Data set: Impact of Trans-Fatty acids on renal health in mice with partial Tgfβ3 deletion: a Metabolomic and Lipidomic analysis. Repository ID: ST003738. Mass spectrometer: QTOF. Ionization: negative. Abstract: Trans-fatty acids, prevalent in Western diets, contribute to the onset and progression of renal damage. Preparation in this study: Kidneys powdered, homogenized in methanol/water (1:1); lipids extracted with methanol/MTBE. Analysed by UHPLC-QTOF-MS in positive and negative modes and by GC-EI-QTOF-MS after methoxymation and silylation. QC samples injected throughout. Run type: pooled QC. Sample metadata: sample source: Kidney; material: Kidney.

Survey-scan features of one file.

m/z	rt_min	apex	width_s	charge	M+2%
108.020	0.74	1.3e4	6	-	-
183.963	0.74	9.0e3	5	-	-
167.021	0.74	9.0e3	5	-	-
140.011	0.74	7.7e3	8	-	-
249.021	0.74	5.7e3	4	-	-
165.836	0.74	5.4e3	4	-	-
383.110	0.74	5.3e3	7	-	-
507.068	0.74	5.0e3	5	-	-
133.014	0.74	5.0e3	6	-	-
485.086	0.74	4.8e3	5	-	-
203.799	0.74	4.5e3	4	-	-
336.060	0.74	3.8e3	6	-	-
360.072	0.76	6.7e4	8	1	-
381.111	0.76	6.4e4	5	-	-
337.045	0.76	4.6e4	7	1	3
193.815	0.76	2.4e4	4	-	-
163.839	0.76	1.7e4	5	-	-
198.808	0.76	1.1e4	4	-	-
196.811	0.76	8.3e3	4	-	-
332.019	0.76	5.7e3	5	-	-
200.805	0.76	5.7e3	4	-	-
146.082	0.76	3.9e3	8	-	-
242.081	0.78	2.7e5	10	1	1
125.873	0.78	1.4e5	7	1	68
292.072	0.78	2.6e4	6	1	39
168.043	0.78	2.3e4	10	1	-
152.996	0.78	2.2e4	8	-	-
129.867	0.78	1.6e4	7	-	-
123.878	0.78	9.7e3	6	-	-
141.868	0.78	7.8e3	6	-	-
195.051	0.78	5.3e3	16	-	-
179.841	0.78	5.2e3	6	-	-
143.865	0.78	5.0e3	6	-	-
420.034	0.78	4.9e3	7	-	-
177.845	0.78	4.3e3	4	-	-
347.993	0.78	4.3e3	5	-	-
185.022	0.79	1.3e5	7	1	-
110.985	0.79	6.8e4	8	-	-
78.959	0.79	1.9e4	8	-	-
442.125	0.79	1.7e4	6	1	-
346.128	0.79	1.5e4	7	1	-
185.875	0.79	1.2e4	5	-	-
273.910	0.79	1.2e4	5	-	-
200.881	0.79	1.2e4	4	-	-
245.043	0.79	9.3e3	9	1	-
309.887	0.79	8.9e3	4	-	-
187.872	0.79	8.5e3	5	-	-
171.006	0.79	5.7e3	15	-	-
311.884	0.79	5.6e3	5	-	-
275.908	0.79	4.1e3	6	-	-
235.858	0.79	3.8e3	4	-	-
242.982	0.79	3.8e3	5	-	-
273.039	0.81	2.2e5	9	1	2
955.972	0.81	2.0e4	11	1	28
187.042	0.81	1.1e4	6	-	-
530.141	0.81	7.6e3	7	1	-
241.012	0.81	7.1e3	10	-	-
303.921	0.81	5.6e3	7	-	-
233.861	0.81	5.4e3	5	-	-
157.845	0.81	4.5e3	4	-	-
219.845	0.81	4.3e3	7	-	-
187.098	0.81	3.9e3	6	-	-
115.021	0.83	6.9e3	6	-	-
412.168	0.83	6.7e3	5	-	-
186.043	0.83	4.5e3	5	-	-
178.921	0.83	4.3e3	7	-	-
744.953	0.83	3.9e3	257	1	-
89.025	0.84	2.2e4	10	1	-
130.992	0.84	1.4e4	10	-	-
376.192	0.84	6.9e3	5	1	-
213.015	0.84	5.8e3	4	-	-
197.991	0.84	5.7e3	4	-	-
277.123	0.84	4.6e3	10	-	-
302.101	0.86	4.9e4	13	1	2
180.989	0.86	1.4e4	15	-	-
230.986	0.88	2.9e4	11	1	-
514.285	0.88	2.6e4	10	1	9
213.056	0.88	8.5e3	10	-	-
317.082	0.88	4.4e3	12	1	-
409.109	0.88	4.3e3	14	-	-
280.983	0.89	2.0e4	12	1	-
126.996	0.91	5.9e4	5	1	35
92.995	0.91	6.1e3	33	-	-
121.029	0.91	5.7e3	12	-	-
262.971	0.91	5.1e3	6	-	-
330.980	0.94	8.3e3	23	1	-
136.984	0.98	1.2e4	209	-	-
294.994	1.01	4.3e3	210	-	-
180.974	1.03	1.2e4	417	1	-
558.120	1.03	4.4e3	5	1	-
458.003	1.04	6.3e3	506	-	-
329.030	1.08	8.1e3	178	-	-
269.123	1.09	4.8e3	5	1	-
255.011	1.11	6.3e3	208	1	-
289.087	1.16	7.1e3	16	1	-
311.223	1.19	8.0e3	10	1	-
283.137	1.21	3.9e3	7	-	-
417.229	1.38	1.0e4	7	1	-
265.149	1.43	1.9e5	5	1	4
96.961	1.43	3.7e4	272	-	-
297.153	1.53	2.8e4	7	1	5
181.064	1.59	9.4e3	12	1	-
265.158	1.61	1.6e5	11	1	2
309.174	1.61	7.3e4	6	1	-
295.228	1.64	1.0e4	6	1	-
666.060	1.66	3.7e4	14	1	13
353.201	1.69	4.2e4	6	1	6
397.227	1.74	2.0e4	6	1	7
311.170	1.78	1.2e5	6	1	5
441.253	1.78	9.1e3	6	1	11
485.280	1.79	4.7e3	6	1	-
183.012	1.79	4.3e3	8	-	-
297.244	1.81	9.9e3	10	1	-
293.180	1.98	6.9e4	6	1	5
421.227	2.03	5.2e3	7	1	-
555.273	2.06	4.8e3	8	1	-
507.273	2.08	5.7e3	17	1	12
450.263	2.08	4.7e3	8	1	-
325.185	2.13	1.5e5	8	1	5
337.206	2.26	2.3e4	7	1	-
293.187	2.29	1.1e4	18	-	-
524.279	2.31	8.3e4	7	1	5
592.266	2.31	3.7e3	8	1	-
500.280	2.36	1.4e5	7	1	5
476.279	2.36	1.9e4	8	1	6
303.233	2.36	7.5e3	8	-	-
568.266	2.36	6.1e3	8	1	-
544.268	2.36	5.0e3	26	1	-
612.331	2.39	2.5e4	10	1	9
381.232	2.39	1.3e4	7	1	7
452.278	2.41	1.0e4	7	-	-
528.310	2.43	5.0e3	10	1	-
564.331	2.44	4.1e4	11	1	6
588.331	2.44	3.2e4	10	1	-
504.310	2.44	7.1e3	10	1	-
425.258	2.48	6.3e3	8	1	-
339.200	2.54	7.8e4	7	1	5
483.273	2.54	1.1e4	11	1	7
509.288	2.59	4.5e3	12	1	-
582.341	2.61	4.1e3	9	1	-
452.279	2.63	6.5e4	8	1	4
656.378	2.63	7.7e3	10	1	11
255.233	2.63	5.4e3	15	1	-
526.294	2.63	4.1e3	9	-	-
736.138	2.64	1.8e4	16	1	18
670.393	2.68	4.0e3	10	1	-
540.332	2.73	1.5e5	12	1	5
480.310	2.73	2.4e4	12	1	5
608.320	2.74	5.8e3	12	1	13
592.301	2.74	4.1e3	10	1	-
590.346	2.81	4.2e3	16	1	-
526.294	2.83	7.3e3	8	1	-
321.211	2.83	7.2e3	8	1	8
460.284	2.83	4.1e3	9	1	-
608.356	2.94	5.3e3	10	1	-
478.295	2.96	7.7e4	10	1	-
546.282	2.96	3.7e3	11	1	-
281.249	2.98	4.3e3	13	1	-
496.268	2.99	8.4e3	25	1	6
685.401	3.04	8.4e3	7	1	9
566.347	3.11	2.8e4	16	1	6
506.326	3.11	4.6e3	18	1	-
423.252	3.18	4.5e3	15	1	-
436.284	3.21	2.2e4	9	1	-
642.399	3.24	7.7e3	12	1	10
485.283	3.33	6.9e3	9	1	-
432.279	3.36	3.8e3	9	1	-
729.383	3.36	3.8e3	9	1	-
599.321	3.43	2.2e4	10	1	7
474.192	3.44	3.9e3	8	1	-
522.284	3.48	6.8e3	32	1	10
480.310	3.49	1.7e4	10	1	5
526.352	3.49	1.1e4	16	1	-
462.299	3.56	2.1e4	9	1	8
180.988	3.58	4.8e3	200	-	-
473.311	3.61	3.9e3	21	-	-
500.208	3.66	7.1e3	8	1	9
327.233	3.81	3.7e4	8	1	3
610.373	3.81	1.3e4	9	1	8
283.264	3.81	6.8e3	10	1	-
480.311	3.83	1.4e5	10	1	4
548.297	3.83	6.5e3	10	1	-
500.208	3.88	8.7e3	9	1	9
490.178	3.88	4.9e3	9	1	39
480.180	3.88	3.7e3	9	1	-
303.233	3.89	5.0e4	8	1	3
439.209	3.89	4.9e3	7	1	57
279.233	3.91	7.3e3	9	1	-
415.210	3.91	4.3e3	9	1	-
568.363	4.01	6.9e4	16	1	6
508.341	4.03	1.0e4	16	1	6
525.303	4.28	1.2e4	36	1	-
437.268	4.28	5.3e3	32	-	-
524.300	4.34	4.1e4	38	-	-
419.257	4.34	6.2e3	12	1	-
255.233	4.39	7.1e3	10	1	-
417.208	4.39	5.2e3	11	-	-
446.162	4.39	4.9e3	9	1	-
365.209	4.39	4.1e3	10	1	-
391.209	4.41	1.0e4	9	1	-
